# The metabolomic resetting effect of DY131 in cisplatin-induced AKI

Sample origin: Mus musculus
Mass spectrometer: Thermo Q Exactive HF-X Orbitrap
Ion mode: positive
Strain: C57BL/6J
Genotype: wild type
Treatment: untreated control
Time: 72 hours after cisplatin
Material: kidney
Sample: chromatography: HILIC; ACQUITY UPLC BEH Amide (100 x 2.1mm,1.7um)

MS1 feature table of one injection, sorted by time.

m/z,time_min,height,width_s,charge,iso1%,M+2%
221.1,11.30,6.0e3,10,-,-,-
768.6,11.31,1.2e4,53,-,-,-
289.3,11.33,3.5e4,11,-,-,-
222.1,11.33,3.2e4,39,-,-,-
536.2,11.33,2.6e4,31,-,-,-
612.2,11.33,7.0e3,8,-,-,-
236.1,11.35,2.9e4,7,-,-,-
253.1,11.35,2.1e4,35,-,-,-
703.6,11.35,9.2e3,18,-,-,-
177.1,11.36,2.0e4,48,-,-,-
734.6,11.36,1.3e4,37,-,-,-
182.1,11.38,3.4e4,22,-,-,-
322.1,11.38,1.2e4,44,-,-,-
240.0,11.38,6.6e3,12,-,-,-
113.1,11.39,8.0e4,20,-,-,-
793.6,11.39,1.3e4,12,-,-,-
432.2,11.39,1.1e4,41,-,-,-
137.0,11.41,2.4e5,14,-,-,-
124.1,11.41,7.6e4,8,-,-,-
206.1,11.41,1.4e4,45,-,-,-
200.1,11.42,1.5e4,14,-,-,-
72.1,11.42,7.0e3,20,-,-,-
213.2,11.44,1.7e4,29,-,-,-
184.1,11.44,1.2e4,18,-,-,-
226.2,11.46,1.3e5,15,-,-,-
187.1,11.46,5.5e4,29,-,-,-
85.1,11.46,3.0e4,5,-,-,-
106.1,11.46,2.8e4,7,-,-,-
197.1,11.46,1.3e4,26,-,-,-
325.2,11.46,1.1e4,57,-,-,-
260.2,11.46,8.9e3,25,-,-,-
104.1,11.49,2.6e5,10,-,-,-
74.1,11.49,1.4e5,14,-,-,-
211.2,11.49,1.2e4,39,-,-,-
265.1,11.49,1.2e4,20,-,-,-
192.1,11.49,7.4e3,19,-,-,-
106.1,11.52,3.2e4,15,-,-,-
85.0,11.52,2.3e4,6,-,-,-
165.1,11.52,2.2e4,14,-,-,-
352.3,11.52,1.1e4,9,-,-,-
161.0,11.52,8.2e3,9,-,-,-
194.2,11.54,1.2e5,8,-,-,-
113.1,11.54,7.5e4,9,-,-,-
236.1,11.54,3.0e4,10,-,-,-
169.1,11.55,2.0e5,10,-,-,-
241.1,11.55,1.3e4,20,-,-,-
175.1,11.55,7.3e3,15,-,-,-
147.0,11.60,2.9e5,48,1,5,-
104.1,11.60,2.7e5,13,-,-,-
295.1,11.60,9.1e3,21,-,-,-
203.0,11.60,8.0e3,18,-,-,-
304.1,11.60,6.5e3,6,-,-,-
323.2,11.60,6.2e3,11,-,-,-
208.2,11.62,1.9e5,9,-,-,-
226.2,11.62,1.1e5,22,-,-,-
222.0,11.62,3.0e4,7,-,-,-
189.1,11.62,5.9e3,25,-,-,-
216.1,11.63,7.6e3,7,-,-,-
278.0,11.63,5.1e3,6,-,-,-
91.1,11.65,1.8e4,16,-,-,-
229.1,11.66,9.8e3,42,-,-,-
417.2,11.68,7.8e3,15,-,-,-
187.1,11.69,5.4e4,12,-,-,-
243.1,11.69,4.4e4,64,-,-,-
253.1,11.69,1.9e4,25,-,-,-
72.1,11.69,7.1e3,8,-,-,-
113.1,11.71,8.0e4,5,-,-,-
213.2,11.71,2.3e4,20,-,-,-
75.1,11.71,1.3e4,21,-,-,-
248.1,11.71,9.3e3,20,-,-,-
284.1,11.73,7.7e3,20,-,-,-
192.1,11.73,6.8e3,10,-,-,-
236.1,11.74,2.8e4,4,-,-,-
435.2,11.74,1.3e4,49,-,-,-
282.2,11.74,6.5e3,11,-,-,-
190.1,11.74,5.8e3,18,-,-,-
288.3,11.76,2.1e5,27,-,-,-
208.2,11.76,2.0e5,9,-,-,-
169.1,11.76,2.0e5,10,-,-,-
235.2,11.76,6.8e3,8,-,-,-
251.2,11.76,5.2e3,8,-,-,-
194.2,11.77,1.3e5,12,-,-,-
80.0,11.77,4.3e4,72,-,-,-
612.2,11.77,9.1e3,16,-,-,-
145.1,11.77,7.6e3,12,-,-,-
104.1,11.79,1.8e5,12,-,-,-
292.2,11.79,7.6e3,9,-,-,-
279.2,11.82,6.7e3,8,-,-,-
307.2,11.84,7.6e3,10,-,-,-
208.2,11.85,1.9e5,7,-,-,-
183.1,11.85,1.3e4,61,-,-,-
169.1,11.87,1.9e5,8,-,-,-
288.3,11.87,1.8e5,9,-,-,-
187.1,11.87,5.2e4,11,-,-,-
85.1,11.90,3.7e4,8,-,-,-
137.0,11.96,2.4e5,13,-,-,-
